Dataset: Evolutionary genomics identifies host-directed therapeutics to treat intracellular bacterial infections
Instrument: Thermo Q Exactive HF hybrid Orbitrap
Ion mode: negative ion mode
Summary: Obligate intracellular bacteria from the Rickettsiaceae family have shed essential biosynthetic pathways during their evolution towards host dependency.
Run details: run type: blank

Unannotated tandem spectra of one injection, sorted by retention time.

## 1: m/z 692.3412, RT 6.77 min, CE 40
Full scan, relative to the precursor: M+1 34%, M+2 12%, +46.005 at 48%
367.3580:100 692.3410:40 367.4090:7 301.7943:6 404.4451:4

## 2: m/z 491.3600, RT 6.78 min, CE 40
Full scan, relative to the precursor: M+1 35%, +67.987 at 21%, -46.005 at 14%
301.7905:100 331.2324:66 473.7086:65 486.5856:63 198.8790:61 344.7437:59 62.0257:52

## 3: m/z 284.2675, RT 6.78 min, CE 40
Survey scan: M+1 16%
284.2675:100 165.8825:5 142.1281:5 116.8379:5 189.0037:4

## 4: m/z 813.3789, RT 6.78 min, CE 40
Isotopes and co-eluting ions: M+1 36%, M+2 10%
61.9870:100 301.7975:12 712.7364:8 465.9272:7 135.0688:7 742.9658:7 80.9077:7 87.0994:7 157.8725:7 539.5598:7 68.1010:7 85.9361:6

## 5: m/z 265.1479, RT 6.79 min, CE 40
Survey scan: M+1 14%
96.9589:100 265.1480:100 95.9212:5 96.0521:5

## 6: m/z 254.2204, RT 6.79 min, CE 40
254.2202:100 65.6734:8 114.5216:8 114.2686:7 75.6571:7 129.5025:6 57.3996:6 59.2599:6 54.3464:6 74.6296:6

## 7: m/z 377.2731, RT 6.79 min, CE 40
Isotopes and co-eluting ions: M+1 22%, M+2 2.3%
301.7922:100 297.3457:64 309.0036:61 92.9389:55 119.9148:54

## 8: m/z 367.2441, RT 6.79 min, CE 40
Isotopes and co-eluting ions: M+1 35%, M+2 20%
301.7733:100 301.8131:82 328.1450:44 363.9201:42 53.0512:41 310.3181:39

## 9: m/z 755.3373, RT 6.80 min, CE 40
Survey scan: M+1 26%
367.3577:100 61.9868:42 301.8031:35 409.4376:27 206.8163:26 648.9751:25 294.2207:23

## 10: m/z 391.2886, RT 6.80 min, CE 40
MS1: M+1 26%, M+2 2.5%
59.0125:100 331.2693:3

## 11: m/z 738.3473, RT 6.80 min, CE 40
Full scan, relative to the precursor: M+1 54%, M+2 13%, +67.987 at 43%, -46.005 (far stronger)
59.0125:100 301.7790:42 472.0647:19 308.0309:19 692.8494:19 138.0248:18 152.1530:18

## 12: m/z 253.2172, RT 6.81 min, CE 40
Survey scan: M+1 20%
253.2171:100 82.0947:1

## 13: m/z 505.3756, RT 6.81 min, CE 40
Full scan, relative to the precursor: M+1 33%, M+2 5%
59.0125:100 301.7958:17 445.3526:12 307.1618:9 366.1369:8 207.9993:8 156.1895:8

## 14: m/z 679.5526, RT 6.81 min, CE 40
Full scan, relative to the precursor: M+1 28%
59.0128:100 301.7762:57 301.8125:47 215.1366:32 194.7923:29

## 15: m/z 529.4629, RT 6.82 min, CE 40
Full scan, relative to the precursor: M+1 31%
529.4581:100 301.7792:54 139.0301:38 141.8542:32

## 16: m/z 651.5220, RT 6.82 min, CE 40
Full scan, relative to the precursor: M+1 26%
59.0126:100 301.7975:56 186.0758:29 62.9990:28

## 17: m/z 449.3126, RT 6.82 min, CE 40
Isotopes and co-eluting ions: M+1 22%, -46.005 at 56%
301.8037:100 177.4988:99 69.6575:96 193.6700:94 124.0380:92 320.0963:84

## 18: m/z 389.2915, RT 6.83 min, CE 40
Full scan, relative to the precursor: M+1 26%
59.0127:100 301.7980:32 316.5337:25 76.7990:24 153.9725:24 76.1412:23 54.5101:22

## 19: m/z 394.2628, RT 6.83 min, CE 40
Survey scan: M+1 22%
61.9870:100 301.7874:25 251.9652:22 313.7169:20 273.8638:19 186.8475:18

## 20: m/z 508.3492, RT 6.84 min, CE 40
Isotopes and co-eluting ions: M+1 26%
61.9870:100 301.7991:35 165.9394:26 325.1321:22

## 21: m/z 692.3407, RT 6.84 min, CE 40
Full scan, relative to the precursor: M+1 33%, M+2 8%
367.3579:100 692.3401:47

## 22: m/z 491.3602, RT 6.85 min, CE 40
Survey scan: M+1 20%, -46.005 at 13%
301.8006:100 274.8129:89 336.0342:80 94.8640:70 177.8207:70

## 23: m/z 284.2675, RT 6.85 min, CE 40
284.2677:100 217.5072:5 173.8112:5 119.7701:5 111.7656:4 174.3766:4 152.0702:4 68.3684:4

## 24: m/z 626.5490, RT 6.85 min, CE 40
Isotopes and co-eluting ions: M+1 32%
61.9870:100 154.1442:8 234.2632:7 394.2808:6 570.7241:6 317.7602:6 331.0392:6

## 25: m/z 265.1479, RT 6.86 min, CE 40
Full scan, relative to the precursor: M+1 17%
96.9590:100 265.1481:99 149.1794:6 90.1272:6

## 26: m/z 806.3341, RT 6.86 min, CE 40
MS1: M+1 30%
301.7973:100 68.9949:71 112.9841:66 396.2206:51 221.0495:50 63.8852:47 111.9880:47 143.1250:47

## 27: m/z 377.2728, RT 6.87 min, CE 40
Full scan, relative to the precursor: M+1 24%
301.8004:100 52.2192:27 85.6021:26 110.4943:26 208.0050:25 189.6849:25 127.5086:24 53.2396:24

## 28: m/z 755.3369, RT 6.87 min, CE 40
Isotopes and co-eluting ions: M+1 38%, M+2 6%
367.3572:100 61.9873:47 692.3397:38 301.7763:25 138.0123:18 92.0955:18 260.8474:18 357.0007:17 189.8125:16

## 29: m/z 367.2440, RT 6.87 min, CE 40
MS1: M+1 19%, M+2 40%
303.3396:100 306.8986:97 254.0657:89

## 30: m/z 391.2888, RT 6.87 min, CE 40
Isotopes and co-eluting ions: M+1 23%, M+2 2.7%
59.0126:100

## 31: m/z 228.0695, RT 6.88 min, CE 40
228.0699:100 156.0112:72 141.0003:25 92.0494:23 57.0333:12 120.9711:10 124.0476:10 69.9878:9

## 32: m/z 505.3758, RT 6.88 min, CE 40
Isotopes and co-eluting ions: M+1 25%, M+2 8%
59.0126:100 301.7894:24 140.0792:7 202.1675:7 68.0721:6 188.0061:6 110.1004:6

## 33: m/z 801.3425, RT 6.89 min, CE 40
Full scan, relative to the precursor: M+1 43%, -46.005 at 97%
61.9871:100 301.8030:8 625.9164:5 299.9044:5

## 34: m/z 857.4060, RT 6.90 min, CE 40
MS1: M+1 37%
61.9870:100 301.7947:26 221.7530:7 89.9537:6

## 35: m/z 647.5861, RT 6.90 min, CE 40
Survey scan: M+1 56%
83.0239:100 301.7892:41 428.7393:8 125.0618:8

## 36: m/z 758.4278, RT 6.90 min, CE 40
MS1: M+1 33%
68.9944:100 112.9841:66 301.7802:22 440.3245:17 632.7939:16 349.6918:15 653.1649:14 60.0216:13 54.9574:13

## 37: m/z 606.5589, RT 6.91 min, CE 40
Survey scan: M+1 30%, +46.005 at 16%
301.8034:100 152.9000:69 220.7231:61 89.1401:59 174.7115:56 126.7989:51 59.1185:50 291.9332:49 53.7934:46 112.7233:45

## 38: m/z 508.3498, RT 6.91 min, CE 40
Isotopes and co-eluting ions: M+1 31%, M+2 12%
61.9872:100 301.8056:35 249.0164:25 434.4360:19

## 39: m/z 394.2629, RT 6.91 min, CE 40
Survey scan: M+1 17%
61.9870:100 216.0589:15 301.7837:15 213.7983:13 59.0124:13 220.7733:11

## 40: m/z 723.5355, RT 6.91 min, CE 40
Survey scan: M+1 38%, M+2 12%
115.9196:100 158.9753:32 154.0523:11 301.8026:10 65.9442:10 207.0226:10

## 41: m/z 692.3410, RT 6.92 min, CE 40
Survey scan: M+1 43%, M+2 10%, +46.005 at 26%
367.3577:100 692.3417:43 301.8017:10 238.2119:5

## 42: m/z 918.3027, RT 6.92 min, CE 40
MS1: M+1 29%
301.7839:100 598.5125:78 629.9558:78 65.9412:66 89.1206:63

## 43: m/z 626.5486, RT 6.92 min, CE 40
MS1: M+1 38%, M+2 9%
61.9870:100

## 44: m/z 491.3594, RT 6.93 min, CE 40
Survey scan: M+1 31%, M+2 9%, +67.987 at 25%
301.7702:100 301.8126:77 74.9376:30 52.0080:28 56.0614:26

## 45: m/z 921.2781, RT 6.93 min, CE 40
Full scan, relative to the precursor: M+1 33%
301.7847:100 854.4588:66 390.8770:63 206.2208:63

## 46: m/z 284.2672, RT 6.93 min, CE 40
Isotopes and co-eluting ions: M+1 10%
284.2674:100 186.8216:5 55.9691:4 79.0120:4

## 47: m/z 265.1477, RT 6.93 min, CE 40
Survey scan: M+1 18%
96.9589:100 265.1482:81 225.6899:4 98.8007:4 137.3339:4 60.3274:4 120.7081:4 63.6033:4

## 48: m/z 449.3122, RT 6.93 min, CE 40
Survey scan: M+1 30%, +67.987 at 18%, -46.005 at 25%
301.7910:100 313.2534:24 223.8138:22 112.9080:21 102.9088:20

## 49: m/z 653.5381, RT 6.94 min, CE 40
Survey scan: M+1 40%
59.0125:100 301.7811:46 645.9348:27 426.2621:26 169.8046:22 156.9993:22 189.1481:22 213.0946:21

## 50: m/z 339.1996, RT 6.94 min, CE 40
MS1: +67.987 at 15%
339.1998:100 183.0110:39 301.7838:6 319.9162:6 172.9052:6 116.0650:6

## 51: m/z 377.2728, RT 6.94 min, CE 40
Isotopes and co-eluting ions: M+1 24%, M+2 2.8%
301.8005:100 216.8096:70 242.9742:50 261.0714:47

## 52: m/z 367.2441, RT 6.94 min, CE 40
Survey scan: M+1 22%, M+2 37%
163.0731:100 89.9014:89 218.7467:83 127.0296:80 250.0200:79 67.0835:75

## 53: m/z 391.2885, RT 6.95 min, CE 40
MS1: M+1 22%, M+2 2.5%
59.0125:100

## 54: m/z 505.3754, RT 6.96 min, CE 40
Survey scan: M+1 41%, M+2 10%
59.0125:100 301.7816:18 384.5775:7 174.4807:6 78.1647:6 63.0592:5

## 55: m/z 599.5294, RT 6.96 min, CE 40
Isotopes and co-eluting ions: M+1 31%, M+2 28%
61.9871:100 301.7957:79 402.3044:64 258.9957:58 248.1195:48 409.4884:44 85.8692:43

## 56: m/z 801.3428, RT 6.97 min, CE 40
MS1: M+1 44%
61.9870:100 301.7725:14 765.7103:7 104.9580:7

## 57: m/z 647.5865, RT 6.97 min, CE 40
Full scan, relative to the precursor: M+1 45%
83.0239:100 301.8012:19 288.3234:19 626.5793:17 553.7137:15 539.8179:15 304.3668:14

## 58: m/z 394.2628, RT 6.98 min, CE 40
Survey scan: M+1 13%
61.9870:100 301.7834:53 208.9006:19 104.8523:18 81.0093:18 122.0445:18 124.8802:18

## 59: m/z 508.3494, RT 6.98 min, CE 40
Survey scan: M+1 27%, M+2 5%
61.9870:100 301.7956:40 109.9268:18 159.0876:17

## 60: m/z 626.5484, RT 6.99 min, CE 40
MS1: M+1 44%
61.9870:100 301.8075:4

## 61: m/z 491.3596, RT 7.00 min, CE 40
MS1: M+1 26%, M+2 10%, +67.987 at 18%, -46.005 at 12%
61.9875:100 368.4468:76 122.3366:73 142.3988:69

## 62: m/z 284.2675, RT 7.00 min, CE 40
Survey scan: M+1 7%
284.2675:100 52.6462:5 56.2327:5 267.2120:5

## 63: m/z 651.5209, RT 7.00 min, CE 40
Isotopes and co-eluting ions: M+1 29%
59.0126:100 301.7919:65 61.9549:39 179.0968:35 451.5537:34

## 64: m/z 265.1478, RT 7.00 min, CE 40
265.1478:100 96.9588:97 207.0453:7 127.0101:6 78.9481:6

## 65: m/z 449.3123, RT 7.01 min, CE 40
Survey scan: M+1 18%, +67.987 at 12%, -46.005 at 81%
301.7974:100 358.3040:84 335.7129:70 199.0968:67 61.9871:63

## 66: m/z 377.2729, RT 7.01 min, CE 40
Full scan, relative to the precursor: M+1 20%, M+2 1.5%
301.7865:100 353.2966:59 61.9874:54 183.9536:53

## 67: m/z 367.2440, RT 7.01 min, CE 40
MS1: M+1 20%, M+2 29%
67.0162:100 135.8902:91 126.8523:88

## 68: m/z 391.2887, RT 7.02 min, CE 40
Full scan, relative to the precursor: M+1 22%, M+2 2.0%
59.0125:100

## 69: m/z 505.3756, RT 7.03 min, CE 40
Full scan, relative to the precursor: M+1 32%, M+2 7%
59.0125:100 301.8094:10 219.1708:7 208.1528:7 93.1133:6 63.9116:6

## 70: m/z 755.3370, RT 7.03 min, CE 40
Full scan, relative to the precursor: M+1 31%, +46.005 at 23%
61.9872:100 301.7933:61 157.3003:51 89.1457:51 445.6105:47 68.0377:44 75.8476:44 63.1431:43

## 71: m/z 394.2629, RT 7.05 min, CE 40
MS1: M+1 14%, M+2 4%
61.9870:100 301.7859:41 79.8848:19 51.0664:14

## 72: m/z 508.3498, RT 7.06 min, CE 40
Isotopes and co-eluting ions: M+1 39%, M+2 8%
61.9869:100 355.8389:24 64.8191:24 77.7744:24 90.1612:23 81.2914:23 86.7511:22 79.3509:22 55.3581:21 54.8126:20 50.8642:20 78.4670:20 110.8657:20 72.8303:19

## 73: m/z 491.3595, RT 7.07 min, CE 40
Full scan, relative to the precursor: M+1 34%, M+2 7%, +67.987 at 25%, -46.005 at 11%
301.7956:100 179.0296:51 124.1926:49

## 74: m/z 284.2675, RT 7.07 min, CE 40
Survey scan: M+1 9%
284.2680:100 61.9870:7 105.1004:5 136.8686:4 93.0621:4 69.9286:4

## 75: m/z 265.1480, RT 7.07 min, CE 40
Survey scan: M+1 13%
96.9590:100 265.1479:99 113.9040:6 168.0327:6 152.8196:5

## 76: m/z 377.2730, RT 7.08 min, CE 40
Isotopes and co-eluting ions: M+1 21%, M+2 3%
301.8055:100 62.0530:61 218.1414:57 169.1939:53 285.2678:52 308.3267:51 62.9502:49

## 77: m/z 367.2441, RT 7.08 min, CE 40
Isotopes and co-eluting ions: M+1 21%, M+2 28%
301.8011:100 149.2260:66 168.9780:64 59.4196:57 56.5808:57

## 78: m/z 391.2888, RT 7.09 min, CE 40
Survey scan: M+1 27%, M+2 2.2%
59.0125:100 331.2691:2

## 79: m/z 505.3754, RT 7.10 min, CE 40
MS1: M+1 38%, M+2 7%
59.0125:100 301.7911:13 445.3527:8 116.8376:6 227.1316:6 79.9981:5

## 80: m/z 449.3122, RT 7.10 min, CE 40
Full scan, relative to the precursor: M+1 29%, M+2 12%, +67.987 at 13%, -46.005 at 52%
133.3536:100 69.9385:90 278.5813:89 138.0891:88 130.3820:83 299.9240:83 84.4238:82 96.7091:78 61.5471:78 59.5557:75 52.2678:74 70.4131:72

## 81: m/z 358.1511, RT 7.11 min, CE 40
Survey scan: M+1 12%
59.0127:100 184.0427:54 301.7828:51 226.1246:40 88.1260:31 354.4360:29

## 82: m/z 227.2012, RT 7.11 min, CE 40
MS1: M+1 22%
227.2012:100 69.8992:9 60.9390:8 55.1437:8

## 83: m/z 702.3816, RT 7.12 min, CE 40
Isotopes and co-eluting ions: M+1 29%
395.3896:100 105.9957:37 61.9870:14 189.9767:11 380.4409:10 418.9934:9 222.7712:9 206.0075:8 423.7044:8 91.9127:8

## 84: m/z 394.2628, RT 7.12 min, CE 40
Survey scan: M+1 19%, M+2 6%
61.9869:100 301.7965:37 59.0127:28 63.9109:13

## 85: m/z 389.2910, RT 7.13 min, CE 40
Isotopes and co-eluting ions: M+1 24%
301.7810:100 59.0128:87 246.5711:32 276.4066:30 375.5933:29 128.3537:29 67.6217:27 244.6588:26

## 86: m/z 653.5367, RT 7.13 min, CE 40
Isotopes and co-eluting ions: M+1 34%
59.0127:100 395.4106:27 102.9807:25 104.0443:24 312.2167:24 53.0553:22

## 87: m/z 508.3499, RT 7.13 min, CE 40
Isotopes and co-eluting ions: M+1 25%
61.9870:100 69.9897:23 448.3176:22 301.8022:19

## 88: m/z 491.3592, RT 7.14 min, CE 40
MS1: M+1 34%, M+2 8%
301.7957:100 93.2924:68 409.2485:65 114.4294:62 166.6926:61 161.2147:59 135.5545:57 65.8430:51 81.2303:50

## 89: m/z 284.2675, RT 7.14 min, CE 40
284.2679:100 246.0474:5 68.8813:4 232.0643:4 53.0201:4

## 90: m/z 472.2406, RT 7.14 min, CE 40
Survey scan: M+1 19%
61.9870:100 347.6420:8 301.7749:8 333.5968:7 97.1857:6 80.8185:6 251.0746:6

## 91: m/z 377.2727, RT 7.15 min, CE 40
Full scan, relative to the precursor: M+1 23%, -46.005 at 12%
301.7984:100 201.5462:34 108.3119:32 246.1549:31 125.5914:28 57.7711:26 72.5768:26
